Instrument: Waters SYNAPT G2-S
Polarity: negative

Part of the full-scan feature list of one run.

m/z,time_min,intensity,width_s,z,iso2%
909.712,6.12,9.0e2,6,2,-
689.055,6.12,8.5e2,6,-,-
688.605,6.12,8.4e2,7,3,-
438.809,6.12,8.4e2,9,-,-
909.487,6.12,7.8e2,6,-,-
908.935,6.12,7.7e2,12,-,-
689.661,6.12,7.6e2,5,3,-
688.707,6.12,7.2e2,6,-,-
689.023,6.12,7.2e2,7,-,-
909.878,6.12,7.0e2,4,-,-
909.289,6.12,7.0e2,8,3,-
438.227,6.12,6.5e2,5,-,-
690.618,6.12,6.2e2,5,-,-
908.688,6.12,6.1e2,5,2,-
689.239,6.12,6.0e2,5,-,-
910.321,6.12,5.3e2,8,-,-
908.966,6.12,5.2e2,7,-,-
910.575,6.12,5.2e2,5,-,-
688.894,6.12,4.3e2,8,-,-
435.372,6.12,4.0e2,6,-,-
688.436,6.12,4.0e2,9,-,-
439.167,6.14,2.6e3,5,-,-
438.995,6.14,2.4e3,5,3,-
438.797,6.14,2.3e3,7,3,-
438.941,6.14,1.6e3,7,2,-
439.018,6.14,1.5e3,7,3,-
437.999,6.14,1.5e3,8,-,-
438.027,6.14,1.5e3,6,-,-
690.200,6.14,1.4e3,6,-,-
437.872,6.14,1.4e3,8,2,-
439.268,6.14,1.3e3,6,-,-
690.354,6.14,1.3e3,4,3,-
437.931,6.14,1.3e3,7,-,-
439.222,6.14,1.2e3,6,-,-
438.644,6.14,1.1e3,4,-,-
690.029,6.14,1.1e3,6,-,-
690.263,6.14,1.1e3,5,-,-
690.223,6.14,1.1e3,5,2,-
439.311,6.14,1.0e3,6,-,-
439.346,6.14,1.0e3,5,-,-
438.457,6.14,8.6e2,6,-,-
690.083,6.14,8.5e2,6,-,-
909.612,6.14,8.2e2,11,-,-
688.665,6.14,7.5e2,5,3,-
689.731,6.14,7.3e2,5,-,-
689.897,6.14,7.2e2,5,-,-
688.814,6.14,7.0e2,7,3,-
438.182,6.14,6.5e2,15,-,-
688.470,6.14,5.3e2,5,-,-
114.660,6.14,4.7e2,5,-,-
438.873,6.16,1.9e3,7,3,-
439.153,6.16,1.8e3,7,3,-
437.744,6.16,1.6e3,6,3,-
438.903,6.16,1.4e3,8,3,-
909.584,6.16,1.3e3,8,-,-
439.422,6.16,1.2e3,4,-,-
690.404,6.16,1.2e3,8,-,-
438.176,6.16,1.1e3,7,-,-
439.185,6.16,1.1e3,5,-,-
439.283,6.16,9.0e2,9,-,-
689.913,6.16,8.7e2,7,-,-
439.373,6.16,8.3e2,5,-,-
437.719,6.16,7.8e2,7,-,-
690.432,6.16,7.0e2,7,2,-
909.802,6.16,6.9e2,6,-,-
908.643,6.16,6.3e2,7,-,-
690.327,6.16,6.3e2,6,-,-
689.120,6.16,6.2e2,6,-,-
688.642,6.16,5.9e2,5,-,-
688.543,6.16,5.8e2,6,-,-
689.802,6.16,5.6e2,4,-,-
115.106,6.16,4.5e2,6,-,-
437.807,6.18,1.4e3,8,3,-
910.023,6.18,1.0e3,6,-,-
690.168,6.18,8.2e2,7,-,-
909.326,6.18,8.2e2,6,-,-
689.539,6.18,6.4e2,7,-,-
688.772,6.18,5.3e2,6,-,-
431.226,6.19,2.3e3,5,-,-
675.305,6.19,1.8e3,7,-,-
698.307,6.19,1.6e3,4,2,-
690.384,6.19,8.4e2,8,-,-
169.123,6.21,2.5e3,6,-,-
213.113,6.21,2.1e3,4,-,-
201.113,6.21,1.7e3,5,-,-
267.065,6.21,1.5e3,5,-,-
381.158,6.21,1.4e3,4,-,-
690.810,6.21,1.0e3,9,-,-
363.017,6.21,3.6e2,7,-,-
461.109,6.23,1.6e3,4,-,-
387.165,6.23,1.4e3,6,-,-
283.154,6.23,4.0e2,22,-,-
401.181,6.26,3.1e3,8,-,-
407.007,6.26,1.5e3,9,-,-
419.227,6.26,1.0e3,5,-,-
285.169,6.26,3.0e2,14,-,-
255.160,6.27,2.9e3,6,-,-
495.222,6.27,9.8e2,7,-,-
475.125,6.27,8.4e2,6,-,-
425.181,6.27,6.1e2,10,-,-
461.238,6.27,5.1e2,7,-,-
348.149,6.27,4.5e2,5,-,-
199.006,6.27,4.0e2,12,-,-
463.124,6.27,3.2e2,7,-,-
617.282,6.29,7.6e2,8,-,-
284.151,6.29,6.4e2,6,-,-
164.071,6.29,5.9e2,10,-,-
344.153,6.29,5.5e2,15,-,-
413.181,6.29,5.5e2,16,-,-
525.034,6.31,2.0e3,25,1,17
271.154,6.31,1.9e3,6,-,-
385.186,6.31,1.3e3,5,-,-
429.176,6.31,1.3e3,6,-,-
411.165,6.31,1.1e3,3,-,-
217.017,6.31,9.9e2,14,-,-
429.211,6.31,9.2e2,6,-,-
557.134,6.31,8.6e2,20,-,-
389.180,6.31,8.3e2,13,-,-
409.186,6.31,5.2e2,16,-,-
332.153,6.31,4.7e2,12,-,-
473.073,6.32,1.8e3,4,-,-
375.201,6.32,1.3e3,5,-,-
214.144,6.32,1.3e3,7,-,-
196.097,6.32,1.1e3,4,-,-
285.079,6.32,8.1e2,7,-,-
509.038,6.32,7.6e2,22,-,-
229.144,6.32,3.9e2,7,-,-
1159.545,6.32,2.4e2,6,-,-
200.129,6.34,3.1e3,4,-,-
282.134,6.34,2.5e3,3,-,-
370.984,6.34,7.0e2,12,-,-
311.149,6.34,3.1e2,5,-,-
113.024,6.36,3.0e3,8,-,-
296.186,6.36,1.4e3,4,-,-
193.034,6.36,8.2e2,4,-,-
455.190,6.36,6.8e2,7,-,-
299.185,6.36,4.3e2,13,-,-
304.122,6.38,2.9e3,7,-,-
525.234,6.38,2.1e3,4,1,-
162.022,6.38,8.6e2,8,-,-
251.095,6.38,7.2e2,10,-,-
459.225,6.38,6.5e2,6,-,-
399.203,6.38,5.3e2,23,-,-
318.137,6.38,3.4e2,6,-,-
274.111,6.38,3.4e2,8,-,-
351.182,6.38,3.1e2,26,-,-
347.171,6.38,2.3e2,10,-,-
719.312,6.39,3.0e3,6,-,-
457.209,6.39,1.5e3,7,1,-
437.178,6.39,1.1e3,4,-,-
235.134,6.39,5.3e2,13,-,-
392.991,6.39,3.6e2,8,-,-
292.122,6.41,1.1e3,5,-,-
249.116,6.41,9.5e2,7,-,-
317.144,6.41,4.9e2,11,-,-
341.123,6.41,4.9e2,11,-,-
264.127,6.41,3.2e2,15,-,-
311.152,6.41,2.4e2,9,-,-
163.040,6.44,9.4e2,8,-,-
431.229,6.44,8.5e2,8,-,-
199.997,6.44,6.1e2,12,-,-
225.113,6.44,5.4e2,15,-,-
367.176,6.44,4.7e2,17,-,-
243.160,6.44,4.6e2,9,-,-
257.139,6.44,3.9e2,7,-,-
310.166,6.44,2.5e2,18,-,-
395.029,6.44,2.4e2,10,-,-
283.060,6.46,3.0e3,3,-,-
356.154,6.46,2.2e3,7,-,-
475.089,6.46,1.1e3,10,-,-
267.123,6.46,8.1e2,6,-,-
257.081,6.46,6.4e2,8,-,-
181.123,6.46,5.3e2,7,-,-
433.244,6.46,3.9e2,7,-,-
320.153,6.46,2.7e2,6,-,-
364.179,6.47,2.1e3,6,-,-
309.135,6.47,8.7e2,4,-,-
389.218,6.47,7.4e2,5,-,-
378.159,6.47,7.1e2,8,-,-
431.175,6.47,3.9e2,6,-,-
527.247,6.47,3.2e2,7,-,-
200.986,6.47,2.5e2,13,-,-
411.203,6.49,1.0e3,6,-,-
362.163,6.49,7.0e2,8,-,-
237.111,6.49,3.7e2,9,-,-
222.113,6.51,2.7e3,3,-,-
236.092,6.51,5.2e2,7,-,-
343.212,6.51,4.3e2,29,-,-
489.097,6.51,4.0e2,8,-,-
409.190,6.51,3.7e2,8,-,-
323.149,6.51,3.4e2,11,-,-
389.185,6.51,3.3e2,8,-,-
294.172,6.51,1.9e2,7,-,-
427.197,6.52,2.8e3,5,1,-
512.269,6.52,2.7e3,6,1,-
419.229,6.52,2.3e3,5,-,-
116.035,6.52,1.4e3,4,-,-
295.155,6.52,1.4e3,5,-,-
397.147,6.52,1.4e3,5,-,-
201.113,6.52,1.3e3,3,-,-
393.065,6.52,9.7e2,12,-,-
472.255,6.52,9.3e2,3,-,-
313.164,6.52,7.4e2,14,-,-
296.617,6.52,3.0e2,16,-,-
350.166,6.52,1.9e2,5,-,-
467.193,6.54,2.9e3,4,-,-
477.224,6.54,2.7e3,5,-,-
500.226,6.54,2.3e3,3,-,-
957.464,6.54,1.5e3,3,-,-
1001.496,6.54,1.4e3,3,-,-
299.056,6.54,1.1e3,4,-,-
358.134,6.54,8.4e2,5,-,-
437.180,6.54,7.9e2,8,-,-
388.180,6.54,7.4e2,16,-,-
403.198,6.54,6.0e2,9,-,-
371.207,6.54,5.2e2,8,-,-
324.145,6.54,5.0e2,4,-,-
391.196,6.54,3.4e2,14,-,-
496.228,6.54,3.0e2,10,-,-
345.149,6.56,1.6e3,11,-,-
499.177,6.56,5.7e2,8,-,-
276.128,6.56,4.5e2,5,-,-
346.133,6.56,3.5e2,7,-,-
285.169,6.56,2.6e2,11,-,-
215.128,6.58,2.7e3,3,1,-
403.234,6.58,1.1e3,6,-,-
349.165,6.58,8.2e2,18,-,-
274.112,6.58,5.5e2,6,-,-
291.091,6.58,3.9e2,12,-,-
553.109,6.58,3.3e2,7,-,-
283.193,6.58,3.3e2,11,-,-
259.995,6.58,2.5e2,12,-,-
162.022,6.59,1.5e3,5,-,-
495.224,6.59,1.5e3,10,-,-
455.191,6.59,1.4e3,7,-,-
199.134,6.59,7.7e2,7,-,-
451.159,6.59,7.3e2,4,-,-
343.026,6.59,7.1e2,9,-,-
241.087,6.59,4.8e2,12,-,-
373.139,6.59,4.3e2,9,-,-
367.212,6.59,3.4e2,21,-,-
318.139,6.59,3.2e2,8,-,-
386.165,6.59,2.8e2,5,-,-
183.138,6.62,2.9e3,5,-,-
225.112,6.62,2.7e3,4,-,-
425.181,6.62,1.8e3,7,1,-
367.139,6.62,1.3e3,4,-,-
269.139,6.62,1.3e3,5,-,-
193.035,6.62,1.2e3,7,-,-
283.061,6.62,1.1e3,6,-,-
266.139,6.62,9.4e2,13,-,-
251.128,6.62,6.3e2,8,-,-
379.013,6.62,6.1e2,13,-,-
543.044,6.62,6.0e2,30,-,-
459.223,6.62,4.9e2,11,-,-
344.152,6.62,4.8e2,8,-,-
316.121,6.62,4.5e2,8,-,-
451.198,6.62,3.8e2,9,-,-
165.128,6.62,3.4e2,11,-,-
423.204,6.62,3.3e2,8,-,-
348.184,6.62,2.1e2,7,-,-
270.170,6.64,2.3e3,7,-,-
351.054,6.64,1.3e3,9,1,-
513.140,6.64,1.2e3,5,-,-
345.227,6.64,1.1e3,3,-,-
257.174,6.64,7.6e2,10,-,-
165.091,6.64,4.7e2,6,-,-
275.005,6.64,3.9e2,10,-,-
387.101,6.64,2.8e2,8,-,-
393.192,6.64,2.7e2,20,-,-
445.243,6.64,2.5e2,14,-,-
271.154,6.66,1.2e3,4,-,-
201.022,6.66,9.9e2,14,-,-
297.171,6.66,9.3e2,5,-,-
389.216,6.66,5.4e2,5,-,-
285.040,6.66,4.9e2,13,-,-
333.149,6.66,4.3e2,8,-,-
191.019,6.66,2.0e2,15,-,-
397.183,6.66,1.9e2,8,-,-
364.997,6.67,1.1e3,10,-,-
245.012,6.67,5.8e2,22,-,-
343.138,6.67,5.7e2,8,-,-
369.121,6.67,5.4e2,3,-,-
483.223,6.67,4.9e2,8,-,-
155.107,6.67,4.6e2,6,-,-
319.048,6.69,1.3e3,11,-,-
267.160,6.69,1.0e3,9,-,-
407.171,6.69,4.4e2,6,-,-
325.202,6.69,2.9e2,14,-,-
279.123,6.69,2.8e2,9,-,-
203.082,6.69,2.8e2,19,-,-
319.028,6.69,2.3e2,6,-,-
551.321,6.69,2.1e2,6,-,-
204.029,6.69,1.9e2,8,-,-
356.153,6.71,1.7e3,7,-,-
411.130,6.71,1.3e3,5,-,-
305.160,6.71,1.2e3,3,-,-
265.143,6.71,1.1e3,5,-,-
443.184,6.71,2.4e2,9,-,-
740.317,6.72,2.8e3,3,-,-
429.211,6.72,2.3e3,4,-,-
149.060,6.72,1.4e3,10,-,-
199.134,6.72,1.0e3,3,-,-
225.150,6.72,8.9e2,4,-,-
241.144,6.72,5.7e2,5,-,-
292.118,6.72,5.0e2,10,-,-
278.139,6.72,4.9e2,5,-,-
536.251,6.72,2.9e2,9,-,-
346.169,6.74,1.2e3,8,1,-
294.171,6.74,7.0e2,4,-,-
443.227,6.74,4.8e2,14,-,-
307.031,6.76,7.5e2,9,-,-
575.083,6.76,2.1e2,6,-,-
268.155,6.78,2.0e3,5,-,-
345.155,6.78,1.0e3,7,-,-
248.129,6.78,6.2e2,9,-,-
541.030,6.78,4.4e2,15,-,-
539.250,6.78,3.1e2,11,-,-
363.147,6.80,1.1e3,5,-,-
409.186,6.80,5.9e2,19,-,-
288.090,6.80,5.6e2,7,-,-
313.164,6.80,4.5e2,4,-,-
358.132,6.80,2.3e2,11,-,-
457.207,6.80,2.2e2,14,-,-
270.171,6.82,2.0e3,5,-,-
397.219,6.82,1.3e3,3,-,-
217.017,6.82,7.2e2,11,-,-
314.104,6.82,6.1e2,5,-,-
208.097,6.82,5.9e2,5,-,-
363.216,6.82,5.2e2,8,-,-
441.211,6.82,3.1e2,8,-,-
259.993,6.82,2.5e2,23,-,-
213.149,6.84,2.8e3,3,-,-
535.123,6.84,2.1e3,4,1,-
341.159,6.84,2.1e3,6,-,-
359.091,6.84,1.5e3,6,-,-
429.211,6.84,1.3e3,7,-,-
296.185,6.84,7.9e2,6,-,-
454.154,6.84,7.6e2,4,-,-
370.983,6.84,7.1e2,8,-,-
404.173,6.84,6.6e2,17,-,-
233.094,6.84,5.5e2,15,-,-
130.966,6.84,4.6e2,60,-,-
339.182,6.84,2.7e2,9,-,-
955.454,6.86,2.9e3,37,1,23
500.225,6.86,1.4e3,12,2,-
162.022,6.86,1.1e3,5,-,-
439.197,6.86,1.1e3,7,-,-
500.725,6.86,6.4e2,5,-,-
291.000,6.86,6.2e2,7,-,-
313.069,6.86,5.8e2,11,-,-
243.031,6.86,4.2e2,9,-,-
358.168,6.86,3.2e2,12,-,-
285.039,6.86,2.8e2,13,-,-
179.034,6.86,2.7e2,10,-,-
309.130,6.86,1.9e2,6,-,-
288.127,6.87,1.5e3,13,1,-
393.027,6.87,1.0e3,9,1,-
362.070,6.87,4.9e2,7,-,-
247.009,6.87,2.9e2,15,-,-
977.438,6.87,2.8e2,39,-,-
215.001,6.87,2.3e2,32,-,-
228.160,6.89,2.4e3,6,-,-
281.138,6.89,8.3e2,22,-,-
201.113,6.89,6.4e2,4,-,-
415.095,6.89,4.9e2,6,-,-
391.177,6.89,4.0e2,10,-,-
427.233,6.89,3.6e2,6,-,-
402.168,6.89,3.6e2,7,-,-
264.123,6.89,3.3e2,4,-,-
301.153,6.89,3.1e2,7,-,-
350.165,6.89,2.9e2,4,-,-
366.196,6.89,2.2e2,5,-,-
327.217,6.91,3.1e3,10,1,-
239.164,6.91,1.2e3,3,-,-
174.956,6.91,9.0e2,50,-,-
385.085,6.91,6.0e2,6,-,-
421.162,6.91,3.2e2,22,-,-
257.176,6.91,2.4e2,5,-,-
379.010,6.91,2.1e2,13,-,-
229.144,6.92,1.7e3,4,-,-
431.229,6.92,1.5e3,6,-,-
271.155,6.92,1.1e3,7,-,-
281.175,6.92,3.0e2,7,-,-
375.015,6.94,2.2e3,8,1,-
262.144,6.94,1.4e3,6,-,-
319.175,6.94,1.3e3,7,-,-
266.139,6.94,1.0e3,5,-,-
436.985,6.94,4.1e2,8,-,-
280.973,6.94,3.6e2,54,-,-
443.000,6.94,2.9e2,6,-,-
317.032,6.94,2.7e2,10,-,-
449.223,6.94,2.3e2,8,-,-
249.149,6.94,2.2e2,13,-,-
351.216,6.96,9.7e2,8,-,-
369.153,6.96,6.8e2,5,-,-
487.194,6.96,4.8e2,6,-,-
377.175,6.96,3.7e2,10,-,-
193.036,6.96,3.2e2,9,-,-
501.230,6.96,2.6e2,21,-,-
